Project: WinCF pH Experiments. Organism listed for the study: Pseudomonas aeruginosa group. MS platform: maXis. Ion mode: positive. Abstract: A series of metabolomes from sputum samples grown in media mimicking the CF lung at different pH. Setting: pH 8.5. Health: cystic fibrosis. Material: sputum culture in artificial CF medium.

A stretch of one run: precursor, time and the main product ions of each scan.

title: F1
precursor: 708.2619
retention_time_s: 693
mzs: [667.2370,184.0722,669.2427,708.2646,706.5670,663.4535,670.2451,706.5255,327.2080,282.2734]
intensities: [100,54,44,27,24,20,18,17,16,16]

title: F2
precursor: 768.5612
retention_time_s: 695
mzs: [184.0723,627.5293,341.3047,628.5384,203.1769,709.5132,164.0093,146.9794,184.9173,270.2381]
intensities: [100,34,23,21,19,18,17,16,14,14]

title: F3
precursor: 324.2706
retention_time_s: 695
mzs: [324.2715,126.0314,112.0197,253.1175,167.0827,240.1076,223.1092,99.0110,290.1799,322.2650]
intensities: [100,23,18,18,16,15,15,15,14,14]

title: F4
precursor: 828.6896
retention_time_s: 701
mzs: [264.2680,630.6181,184.0720,648.6315,810.6841,649.6331,631.6204,252.2659,618.6171,632.6318]
intensities: [100,84,76,47,41,27,25,22,21,18]

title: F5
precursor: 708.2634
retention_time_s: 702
mzs: [184.0716,669.2357,667.2387,668.2342,663.4536,670.2296,708.2561,699.7480,607.3954,565.5558]
intensities: [100,99,95,64,41,32,28,26,25,25]

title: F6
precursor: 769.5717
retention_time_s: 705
mzs: [184.0729,627.5365,341.3039,628.5333,164.0078,725.5104,709.5073,508.3786,630.5293,769.5660]
intensities: [100,22,16,15,11,9,8,6,6,6]

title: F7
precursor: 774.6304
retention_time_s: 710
mzs: [184.0721,385.2741,185.0770,494.5595,299.0575,489.2395,392.2926,754.6333,274.1209,199.1116]
intensities: [100,14,11,9,9,7,7,6,6,6]

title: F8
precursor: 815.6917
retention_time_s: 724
mzs: [184.0723,616.5999,264.2658,185.0800,282.2776,283.2842,634.6196,252.2677,66.0002,813.6265]
intensities: [100,21,15,15,13,12,12,10,9,9]

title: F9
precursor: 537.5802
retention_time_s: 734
mzs: [537.5779,264.2676,284.2983,252.2690,535.3253,282.2770,520.5765,110.1037,534.5598,282.3159]
intensities: [100,39,33,20,17,15,13,12,11,10]

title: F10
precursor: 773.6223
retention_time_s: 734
mzs: [184.0722,629.5442,628.5460,773.6259,386.2757,385.2752,631.5704,124.9987,342.3058,771.6199]
intensities: [100,14,13,13,12,11,9,7,7,7]

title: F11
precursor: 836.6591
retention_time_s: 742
mzs: [836.6590,184.0713,834.5136,117.0880,474.3618,361.2696,86.0928,322.1974,179.1407,649.5914]
intensities: [100,66,17,14,14,13,12,11,10,10]

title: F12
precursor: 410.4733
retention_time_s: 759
mzs: [410.4704,214.2617,115.0857,242.2925,119.0950,157.1002,235.2052,395.3895,107.0547,149.0209]
intensities: [100,23,18,17,16,15,15,14,14,14]

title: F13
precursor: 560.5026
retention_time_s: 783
mzs: [560.5011,109.0735,148.1738,95.0810,221.8580,327.3274,497.4213,132.1009,174.0453,233.1638]
intensities: [100,5,5,4,4,4,4,4,4,4]

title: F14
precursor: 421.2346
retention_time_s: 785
mzs: [228.2363,256.2559,200.1951,375.2540,373.3026,111.0776,137.0936,103.0389,221.0561,257.1882]
intensities: [100,93,90,66,65,64,58,57,45,45]

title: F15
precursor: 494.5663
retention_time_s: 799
mzs: [494.5659,184.0736,239.9478,140.1432,131.0702,135.9301,303.8553,313.1281,255.1205,444.4901]
intensities: [100,14,9,9,8,8,8,8,8,8]

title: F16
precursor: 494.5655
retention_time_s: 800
mzs: [494.5665,184.0726,270.3087,242.2935,450.1443,468.4920,165.1127,283.9615,371.2316,238.9572]
intensities: [100,16,13,9,9,9,9,8,8,8]

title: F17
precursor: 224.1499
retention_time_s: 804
mzs: [125.0687,124.0864,136.9314,82.9821,85.0337,107.0590,97.9675,117.9754,126.9749,171.0503]
intensities: [100,32,20,17,17,15,14,14,14,13]

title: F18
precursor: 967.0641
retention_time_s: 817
mzs: [922.0034,923.0507,156.8484,766.3649,151.9407,923.0021,838.4776,924.0197,81.0647,233.9353]
intensities: [100,25,23,22,20,18,18,16,16,16]

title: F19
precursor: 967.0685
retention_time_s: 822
mzs: [922.0129,923.0190,932.2574,333.9306,343.9209,182.9521,876.1965,191.9462,207.1346,855.6887]
intensities: [100,57,22,17,16,15,14,13,13,13]
